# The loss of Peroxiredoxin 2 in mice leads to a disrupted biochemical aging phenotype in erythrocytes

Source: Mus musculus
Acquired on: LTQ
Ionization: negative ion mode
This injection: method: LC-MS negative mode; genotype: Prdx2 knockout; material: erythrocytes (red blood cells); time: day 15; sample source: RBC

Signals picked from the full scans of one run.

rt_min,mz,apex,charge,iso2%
4.97,435.7,1.6e3,-,-
4.97,708.0,1.5e3,-,-
4.97,468.3,1.5e3,-,-
4.97,174.4,4.7e3,-,-
4.97,356.5,3.8e3,-,-
4.97,389.2,3.4e3,-,-
4.97,290.2,2.1e3,-,-
4.97,429.4,2.0e3,-,-
4.97,544.9,1.9e3,-,-
4.97,262.5,1.7e3,-,-
4.97,733.9,1.5e3,-,-
4.97,636.6,1.5e3,-,-
4.98,328.6,4.8e3,-,-
4.98,456.2,2.7e3,-,-
4.98,376.8,2.5e3,-,-
4.98,792.9,2.4e3,-,-
4.98,414.2,2.1e3,-,-
4.98,335.4,2.0e3,-,-
4.98,406.3,2.0e3,-,-
4.98,462.4,1.9e3,-,-
4.98,575.2,1.8e3,-,-
4.98,562.7,1.7e3,-,-
4.98,541.4,1.7e3,-,-
4.98,694.0,1.7e3,-,-
4.98,304.2,1.5e3,-,-
4.98,461.4,1.4e3,-,-
4.99,399.0,6.6e3,-,-
4.99,264.6,3.8e3,-,-
4.99,419.1,2.1e3,-,-
4.99,457.2,2.1e3,-,-
4.99,513.2,1.9e3,-,-
4.99,832.4,1.8e3,-,-
4.99,503.7,1.5e3,-,-
4.99,546.7,1.5e3,-,-
4.99,428.4,1.5e3,-,-
5.00,624.4,1.5e3,-,-
5.00,659.1,3.7e3,-,-
5.00,497.3,2.2e3,-,-
5.00,407.5,1.9e3,-,-
5.00,448.4,1.8e3,-,-
5.00,451.1,1.8e3,-,-
5.00,288.4,1.7e3,-,-
5.00,308.2,1.5e3,-,-
5.00,527.7,1.5e3,-,-
5.00,500.3,1.4e3,-,-
5.00,802.2,1.4e3,-,-
5.01,449.3,4.1e3,-,-
5.01,510.6,2.9e3,-,-
5.01,274.2,2.9e3,-,-
5.02,474.1,1.2e4,-,-
5.02,504.2,8.7e3,1,20
5.02,286.6,2.9e3,-,-
5.02,574.4,2.5e3,-,-
5.02,142.3,2.3e3,-,-
5.02,336.6,2.3e3,-,-
5.02,450.2,2.2e3,-,-
5.02,507.2,2.0e3,-,-
5.02,445.8,1.7e3,-,-
5.02,860.4,1.7e3,-,-
5.02,703.8,1.5e3,-,-
5.02,540.7,1.4e3,-,-
5.02,266.4,7.0e3,-,-
5.02,372.2,3.8e3,-,-
5.02,315.1,3.2e3,-,-
5.02,406.0,2.9e3,-,-
5.02,480.3,2.1e3,-,-
5.02,509.2,2.0e3,-,-
5.02,382.8,1.8e3,-,-
5.02,381.5,1.7e3,-,-
5.02,457.7,1.6e3,-,-
5.02,452.6,1.5e3,-,-
5.03,314.4,3.8e3,-,-
5.03,203.1,3.7e3,-,-
5.03,758.3,2.7e3,1,-
5.03,514.1,1.5e3,-,-
5.04,415.1,3.2e3,-,-
5.04,368.6,3.0e3,-,-
5.04,492.5,1.9e3,-,-
5.04,470.4,1.5e3,-,-
5.04,667.3,1.4e3,-,-
5.05,344.3,4.2e3,-,-
5.05,468.6,3.5e3,-,-
5.05,248.3,3.0e3,-,-
5.05,469.4,2.3e3,-,-
5.05,302.4,4.1e3,-,-
5.06,212.2,8.0e3,-,-
5.06,411.6,2.4e3,-,-
5.06,810.6,1.6e3,-,-
5.06,519.3,1.4e3,-,-
5.07,276.2,3.0e3,-,-
5.07,432.0,2.9e3,-,-
5.07,397.8,2.6e3,-,-
5.07,511.2,2.1e3,-,-
5.07,542.5,1.9e3,-,-
5.07,478.8,1.8e3,-,-
5.07,424.4,1.7e3,-,-
5.07,499.3,1.6e3,-,-
5.08,648.1,6.1e3,1,-
5.08,449.1,5.8e3,-,-
5.08,221.2,4.2e3,-,-
5.08,428.3,3.3e3,-,-
5.08,460.4,2.5e3,-,-
5.08,544.4,2.0e3,-,-
5.08,870.0,1.6e3,-,-
5.08,646.2,1.6e3,-,-
5.08,496.9,1.5e3,-,-
5.08,312.4,7.8e3,-,-
5.08,384.8,4.9e3,-,-
5.08,422.0,2.7e3,-,-
5.08,634.0,2.6e3,-,-
5.08,441.5,2.5e3,-,-
5.08,559.3,1.6e3,-,-
5.08,443.8,1.4e3,-,-
5.08,545.7,1.4e3,-,-
5.09,463.3,3.9e3,-,-
5.09,286.3,3.7e3,-,-
5.09,409.4,2.7e3,-,-
5.09,428.8,2.6e3,-,-
5.09,439.4,2.6e3,-,-
5.09,350.4,2.5e3,-,-
5.09,386.4,2.4e3,-,-
5.09,737.6,2.1e3,-,-
5.09,862.2,1.8e3,-,-
5.09,500.3,1.6e3,-,-
5.09,844.2,1.4e3,-,-
5.10,266.4,1.3e4,-,-
5.10,335.3,6.9e3,-,-
5.10,400.7,4.3e3,-,-
5.10,142.2,3.4e3,-,-
5.10,337.3,3.3e3,-,-
5.10,385.5,3.2e3,-,-
5.10,387.3,3.0e3,-,-
5.10,366.4,2.9e3,-,-
5.10,435.4,2.4e3,-,-
5.10,438.8,2.1e3,-,-
5.10,436.5,2.0e3,-,-
5.10,726.4,1.8e3,-,-
5.10,887.2,1.7e3,-,-
5.10,437.4,1.6e3,-,-
5.10,607.2,1.5e3,-,-
5.10,377.2,1.3e4,-,-
5.10,206.4,1.2e4,-,-
5.10,557.3,2.4e3,-,-
5.10,661.1,2.1e3,-,-
5.10,668.4,1.6e3,-,-
5.10,666.1,1.3e3,-,-
5.11,336.1,5.6e3,-,-
5.11,436.0,3.0e3,-,-
5.11,356.3,2.9e3,-,-
5.11,481.3,1.9e3,-,-
5.11,465.6,1.5e3,-,-
5.12,728.2,5.5e3,-,-
5.12,346.3,5.3e3,-,-
5.12,323.0,4.3e3,-,-
5.12,224.2,4.3e3,-,-
5.12,202.2,4.2e3,-,-
5.12,833.1,2.9e3,-,-
5.12,632.4,2.6e3,-,-
5.12,735.3,2.3e3,-,-
5.12,503.5,2.0e3,-,-
5.12,870.4,2.0e3,-,-
5.12,493.1,1.9e3,-,-
5.12,584.2,1.8e3,-,-
5.12,792.7,1.8e3,-,-
5.12,546.4,1.5e3,-,-
5.12,550.5,1.5e3,-,-
5.12,803.0,1.5e3,-,-
5.12,524.8,5.8e3,-,-
5.12,324.3,4.0e3,-,-
5.12,437.0,3.2e3,-,-
5.12,460.8,2.5e3,-,-
5.12,528.5,2.1e3,-,-
5.12,553.3,1.6e3,-,-
5.12,502.3,1.5e3,-,-
5.12,568.3,1.5e3,-,-
5.13,353.3,1.5e4,1,-
5.13,418.4,6.9e3,-,-
5.13,139.1,6.2e3,-,-
5.13,569.9,2.3e3,-,-
5.13,561.5,1.5e3,-,-
5.14,356.7,1.1e4,-,-
5.14,132.2,7.8e3,-,-
5.14,442.5,3.2e3,-,-
5.14,473.0,3.0e3,-,-
5.14,452.5,2.6e3,-,-
5.14,530.5,2.3e3,-,-
5.14,716.8,1.6e3,-,-
5.14,467.1,1.5e3,-,-
5.14,370.7,9.0e3,-,-
5.14,372.5,8.0e3,-,-
5.14,362.1,7.6e3,-,-
5.14,394.6,5.8e3,-,-
5.14,469.0,2.3e3,-,-
5.14,901.7,2.2e3,-,-
5.14,613.9,2.1e3,-,-
5.14,846.3,2.1e3,-,-
5.14,558.3,1.8e3,-,-
5.14,586.3,1.5e3,-,-
5.15,389.3,9.3e3,-,-
5.15,475.6,3.3e3,-,-
